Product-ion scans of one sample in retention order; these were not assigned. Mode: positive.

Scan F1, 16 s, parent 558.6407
ABUNDANT [40-100%] | 135.0029 / 80.9480
LESS ABUNDANT [10-40%] | 191.0404 / 82.9451 / 256.8210 / 150.9768 / 198.8622
LOW ABUNDANCE [0-10%] | 112.8958 / 191.0763 / 96.9218 / 207.0143 / 196.8653 / 260.9499 / 258.8177 / 254.8255 / 206.8938 / 280.0913 / 140.9038

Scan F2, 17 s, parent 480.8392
ABUNDANT [40-100%] | 191.0404 / 135.0029
LESS ABUNDANT [10-40%] | 191.0767 / 90.9767 / 80.9480 / 169.9861 / 82.9451 / 218.9202 / 216.9228 / 96.9220 / 112.8958 / 158.9644 / 98.9189 / 150.9766
LOW ABUNDANCE [0-10%] | 162.0502 / 226.9518 / 120.0035 / 134.0190

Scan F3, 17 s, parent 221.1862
ABUNDANT [40-100%] | 104.1071
LESS ABUNDANT [10-40%] | 164.0295 / 162.0503
LOW ABUNDANCE [0-10%] | 120.0033 / 203.0527 / 105.1104 / 163.0539 / 62.9823 / 177.0614 / 162.0139 / 82.9451

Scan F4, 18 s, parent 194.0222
ABUNDANT [40-100%] | 135.0029 / 118.0862
LESS ABUNDANT [10-40%] | 194.0223
LOW ABUNDANCE [0-10%] | 136.0064 / 82.9450 / 80.9480 / 175.1526 / 119.0896 / 76.0760 / 134.0188 / 157.1416 / 62.9822 / 135.0439 / 99.0999 / 98.0963 / 104.9924

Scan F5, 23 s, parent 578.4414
ABUNDANT [40-100%] | 176.0659
LESS ABUNDANT [10-40%] | 164.9204 / 192.0399
LOW ABUNDANCE [0-10%] | 191.0404 / 226.0450 / 329.9939 / 363.1187 / 381.0267 / 246.2534 / 147.0033

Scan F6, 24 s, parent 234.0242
ABUNDANT [40-100%] | 176.0659
LESS ABUNDANT [10-40%] | 165.0339 / 123.0233
LOW ABUNDANCE [0-10%] | 191.0494 / 188.1282 / 147.0231 / 84.9597 / 206.0701 / 177.0699 / 216.0543 / 166.9434 / 224.0806 / 189.0432 / 136.0482 / 174.1124 / 166.0371 / 113.9638 / 97.0076

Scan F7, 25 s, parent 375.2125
ABUNDANT [40-100%] | 375.2127
LESS ABUNDANT [10-40%] | 285.1808
LOW ABUNDANCE [0-10%] | 164.9205 / 128.0456 / 80.9478 / 149.0189 / 82.9446 / 349.0119 / 317.9980 / 260.0888 / 195.1482 / 149.9912 / 283.2916 / 362.8879 / 256.1765 / 96.8929 / 71.0047 / 51.9531

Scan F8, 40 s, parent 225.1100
ABUNDANT [40-100%] | 225.1093
LESS ABUNDANT [10-40%] | 184.9690 / 201.9738 / 156.9745
LOW ABUNDANCE [0-10%] | 178.9571 / 104.9923 / 113.9638 / 200.9713 / 177.1607 / 155.9752 / 165.0552 / 56.9654 / 179.0225 / 162.0080 / 83.0854

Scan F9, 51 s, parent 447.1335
ABUNDANT [40-100%] | 261.0546
LESS ABUNDANT [10-40%] | 279.0646 / 217.0644 / 447.1336
LOW ABUNDANCE [0-10%] | 430.1074 / 235.0757 / 402.1123 / 243.0438 / 316.0603 / 192.0334 / 262.0572 / 215.0490 / 144.0807 / 280.0683 / 249.0609 / 206.0497 / 188.0710 / 174.0237

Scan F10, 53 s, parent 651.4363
ABUNDANT [40-100%] | 261.0546 / 447.1344
LESS ABUNDANT [10-40%] | 279.0641 / 448.1360
LOW ABUNDANCE [0-10%] | 430.1088 / 262.0606 / 352.8893 / 287.0146 / 329.4065 / 342.2390 / 104.1061

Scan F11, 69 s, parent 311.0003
ABUNDANT [40-100%] | 224.0233 / 287.9848
LESS ABUNDANT [10-40%] | 305.9948 / 242.0336 / 180.0338 / 288.9276 / 198.0442 / 178.0173 / 196.0284 / 206.0131
LOW ABUNDANCE [0-10%] | 260.9333 / 175.0345 / 56.9653 / 160.9050 / 270.0357 / 296.0075 / 170.0158 / 156.0779

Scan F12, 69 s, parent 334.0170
ABUNDANT [40-100%] | 287.9846 / 224.0231 / 305.9943
LESS ABUNDANT [10-40%] | 206.0125 / 242.0332 / 196.0280 / 198.0441 / 180.0334
LOW ABUNDANCE [0-10%] | 178.0179 / 227.1984 / 289.9932 / 181.2038 / 50.9343

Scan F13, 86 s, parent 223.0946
ABUNDANT [40-100%] | 155.9751 / 200.9724 / 177.9570 / 223.0945 / 199.9966 / 176.9807
LESS ABUNDANT [10-40%] | 156.9827 / 174.9939 / 113.9635 / 141.9587 / 159.9693 / 178.1228 / 137.9641 / 163.0764
LOW ABUNDANCE [0-10%] | 73.0289 / 119.0495 / 172.9538 / 114.9486

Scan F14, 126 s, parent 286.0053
ABUNDANT [40-100%] | 199.0278 / 262.9895 / 281.0000
LESS ABUNDANT [10-40%] | 181.0172 / 217.0388
LOW ABUNDANCE [0-10%] | 244.9785 / 184.0042 / 183.0320 / 286.0077 / 230.2877 / 200.0299

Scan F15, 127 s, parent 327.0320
ABUNDANT [40-100%] | 262.9894 / 280.9998 / 199.0278
LESS ABUNDANT [10-40%] | 181.0174 / 286.0047 / 244.9787 / 304.0148 / 217.0384
LOW ABUNDANCE [0-10%] | 299.0093 / 298.9374 / 75.9655 / 89.0594

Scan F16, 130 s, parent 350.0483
ABUNDANT [40-100%] | 280.9998 / 262.9897 / 199.0279 / 181.0169
LESS ABUNDANT [10-40%] | 286.0036 / 304.0157 / 217.0394 / 90.9768
LOW ABUNDANCE [0-10%] | 244.9785 / 70.0655 / 184.0051 / 163.0070 / 282.0029 / 99.9666

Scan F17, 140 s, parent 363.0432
ABUNDANT [40-100%] | 353.0594 / 363.0438
LESS ABUNDANT [10-40%] | 335.0478 / 208.0395 / 226.0503
LOW ABUNDANCE [0-10%] | 354.0613 / 317.0355 / 84.9598 / 180.0449 / 198.0547 / 271.0861 / 344.0547 / 278.0122 / 289.0964 / 231.9954 / 336.0490 / 250.0073 / 56.9653

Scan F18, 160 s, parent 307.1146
ABUNDANT [40-100%] | 307.1160
LESS ABUNDANT [10-40%] | 190.0320
LOW ABUNDANCE [0-10%] | 84.0447 / 151.9514 / 184.1623 / 54.9600

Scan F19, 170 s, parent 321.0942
ABUNDANT [40-100%] | 321.0945
LOW ABUNDANCE [0-10%] | 124.0837 / 95.9873

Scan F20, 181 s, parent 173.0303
ABUNDANT [40-100%] | 150.0144 / 122.0193
LESS ABUNDANT [10-40%] | 148.9771 / 132.0036 / 99.0033
LOW ABUNDANCE [0-10%] | 130.9665 / 125.9613 / 149.9401 / 107.9504 / 130.0399 / 86.0966 / 89.9401 / 97.0079 / 72.0812 / 84.9598 / 118.0652 / 149.9613 / 131.9297

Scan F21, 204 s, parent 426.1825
ABUNDANT [40-100%] | 339.1145 / 192.0569
LESS ABUNDANT [10-40%] | 352.1478 / 191.0491 / 426.1814
LOW ABUNDANCE [0-10%] | 232.9288 / 340.1181 / 323.1188 / 171.1013 / 367.1713 / 113.0597 / 250.9383 / 302.9608 / 217.8174 / 120.0224 / 81.0706 / 134.0311 / 180.1029

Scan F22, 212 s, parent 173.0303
ABUNDANT [40-100%] | 150.0143 / 122.0193
LESS ABUNDANT [10-40%] | 132.0036 / 148.9771
LOW ABUNDANCE [0-10%] | 99.0034 / 130.9668 / 125.9612 / 130.0396 / 107.9505 / 86.0964 / 97.0081 / 149.9411 / 72.0813 / 173.0308 / 151.0183 / 104.0092 / 90.9038 / 56.9654

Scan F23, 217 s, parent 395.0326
ABUNDANT [40-100%] | 385.0493 / 367.0387
LESS ABUNDANT [10-40%] | 370.0257
LOW ABUNDANCE [0-10%] | 386.0525 / 349.0270 / 368.0424 / 352.0152 / 395.0357 / 132.0768 / 369.0191 / 306.0629 / 355.0465 / 341.0213

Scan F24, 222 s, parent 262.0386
ABUNDANT [40-100%] | 211.0279 / 229.0384
LESS ABUNDANT [10-40%] | 240.0610 / 119.0493
LOW ABUNDANCE [0-10%] | 90.9767 / 193.0176 / 56.9654 / 217.0457 / 84.9599 / 222.0503 / 239.0230 / 212.0317 / 175.0270 / 215.0205 / 234.0433 / 113.0595 / 257.0340 / 230.0403

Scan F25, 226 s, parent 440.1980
ABUNDANT [40-100%] | 353.1299 / 192.0568
LESS ABUNDANT [10-40%] | 177.0548 / 366.1615 / 440.1984 / 191.0488 / 337.1357 / 354.1326
LOW ABUNDANCE [0-10%] | 265.1546 / 145.0284 / 381.1848 / 268.1674 / 380.1776 / 367.1674 / 396.2086 / 134.9989 / 101.9207 / 228.1844

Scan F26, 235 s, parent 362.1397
ABUNDANT [40-100%] | 362.1392
LESS ABUNDANT [10-40%] | 90.9768
LOW ABUNDANCE [0-10%] | 97.0652 / 287.2578 / 149.0605 / 146.9270 / 108.9866

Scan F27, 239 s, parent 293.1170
ABUNDANT [40-100%] | 247.0854
LESS ABUNDANT [10-40%] | 229.0749 / 203.0955
LOW ABUNDANCE [0-10%] | 265.0961 / 248.0890 / 153.1276 / 56.9653 / 168.1016 / 221.1068 / 135.1171 / 275.1313 / 107.0855 / 211.0639 / 69.0700 / 227.0504 / 203.1127 / 155.1078 / 101.0601

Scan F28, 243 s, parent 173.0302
ABUNDANT [40-100%] | 150.0143 / 122.0192
LESS ABUNDANT [10-40%] | 132.0036 / 148.9770 / 99.0032
LOW ABUNDANCE [0-10%] | 130.0397 / 130.9665 / 125.9609 / 86.0965 / 59.0496 / 72.0811 / 149.9402 / 107.9505 / 151.0181 / 104.0085 / 97.0076 / 89.9398 / 142.0463

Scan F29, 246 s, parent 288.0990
ABUNDANT [40-100%] | 90.9767
LESS ABUNDANT [10-40%] | 220.9349 / 219.0334 / 266.0766
LOW ABUNDANCE [0-10%] | 237.9081 / 237.0441 / 99.0032 / 159.0807 / 56.9652 / 162.8656 / 117.0700 / 121.1004 / 95.0853 / 177.0072 / 234.8914 / 184.9482 / 81.0702 / 225.1519

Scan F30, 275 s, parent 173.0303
ABUNDANT [40-100%] | 150.0143 / 122.0193
LESS ABUNDANT [10-40%] | 132.0035 / 148.9771 / 99.0034
LOW ABUNDANCE [0-10%] | 130.0394 / 130.9669 / 125.9614 / 72.0810 / 86.0965 / 97.0077 / 57.0703 / 173.0297 / 107.9505 / 149.9409 / 148.0496

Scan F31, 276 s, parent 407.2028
ABUNDANT [40-100%] | 407.2037
LESS ABUNDANT [10-40%] | 132.0767
LOW ABUNDANCE [0-10%] | 221.1180 / 351.1425 / 90.9765 / 236.7571 / 60.0488

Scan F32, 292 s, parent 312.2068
ABUNDANT [40-100%] | 312.2067 / 248.9004
LESS ABUNDANT [10-40%] | 266.9110 / 192.9105 / 84.9599 / 210.9222 / 238.9159
LOW ABUNDANCE [0-10%] | 220.9056 / 288.9275 / 132.0771 / 174.8998 / 81.0698 / 258.8460 / 106.0090 / 89.8772

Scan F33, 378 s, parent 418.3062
ABUNDANT [40-100%] | 132.0767
LESS ABUNDANT [10-40%] | 90.0549 / 418.3063
LOW ABUNDANCE [0-10%] | 114.0662 / 133.0807

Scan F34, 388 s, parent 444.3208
ABUNDANT [40-100%] | 132.0769
LESS ABUNDANT [10-40%] | 90.0551 / 444.3228
LOW ABUNDANCE [0-10%] | 114.0663 / 133.0804

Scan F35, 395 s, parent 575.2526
ABUNDANT [40-100%] | 409.2054 / 381.2104 / 367.1953
LESS ABUNDANT [10-40%] | 393.2097 / 410.2089
LOW ABUNDANCE [0-10%] | 84.9599 / 382.2144 / 368.1975 / 56.9653 / 184.0735 / 104.1068 / 394.2127 / 363.1998 / 325.1832 / 159.0333 / 146.9966 / 171.0331 / 211.0653

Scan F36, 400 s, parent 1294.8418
ABUNDANT [40-100%] | 146.9819 / 86.0966
LESS ABUNDANT [10-40%] | 621.4873
LOW ABUNDANCE [0-10%] | 745.4797 / 804.5452 / 81.0702 / 184.0733 / 313.2735 / 57.0704 / 622.4775 / 1138.8907 / 95.0854 / 904.1875 / 947.9077 / 71.0859 / 432.3901 / 757.1089 / 894.4379

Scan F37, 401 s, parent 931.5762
ABUNDANT [40-100%] | 489.2822 / 465.2829
LESS ABUNDANT [10-40%] | 134.0327 / 490.2858
LOW ABUNDANCE [0-10%] | 104.9925 / 466.2868 / 488.3106 / 184.0733 / 86.0967 / 70.0655 / 72.0810 / 406.8947 / 84.0809 / 129.1024

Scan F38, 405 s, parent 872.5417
ABUNDANT [40-100%] | 146.9820 / 86.0966
LESS ABUNDANT [10-40%] | 621.4852 / 184.0735 / 745.4732
LOW ABUNDANCE [0-10%] | 804.5533 / 71.0734 / 67.0546 / 95.0855 / 473.1922 / 91.0541 / 81.0701 / 79.0546 / 313.2719 / 57.0705 / 622.4909 / 71.0860 / 608.9041

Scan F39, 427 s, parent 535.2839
ABUNDANT [40-100%] | 104.9923
LESS ABUNDANT [10-40%] | 467.2982 / 369.2393 / 116.9923 / 135.0031
LOW ABUNDANCE [0-10%] | 341.2421 / 327.2274 / 104.1069 / 90.9767 / 62.9823 / 475.3069 / 195.0032 / 429.2607 / 226.9416 / 148.9065

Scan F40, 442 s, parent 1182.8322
ABUNDANT [40-100%] | 146.9818 / 86.0966
LESS ABUNDANT [10-40%] | 184.0736 / 597.4812
LOW ABUNDANCE [0-10%] | 780.5502 / 95.0858 / 1073.5372 / 1010.1873 / 106.9321 / 78.9459 / 105.9197 / 67.0546 / 164.1396

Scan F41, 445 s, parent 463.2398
ABUNDANT [40-100%] | 343.1945
LESS ABUNDANT [10-40%] | 344.1983
LOW ABUNDANCE [0-10%] | 361.2058 / 417.2338 / 81.0337 / 56.9653 / 384.2228 / 217.0977 / 124.9376

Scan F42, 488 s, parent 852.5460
ABUNDANT [40-100%] | 184.0735
LESS ABUNDANT [10-40%] | 86.0966 / 146.9821
LOW ABUNDANCE [0-10%] | 124.9997 / 104.1072 / 81.0700 / 669.4835 / 60.0812 / 185.0766 / 575.5077 / 95.0857 / 651.7835 / 447.2186 / 390.4771 / 659.0391 / 67.0546 / 288.1270 / 736.8902
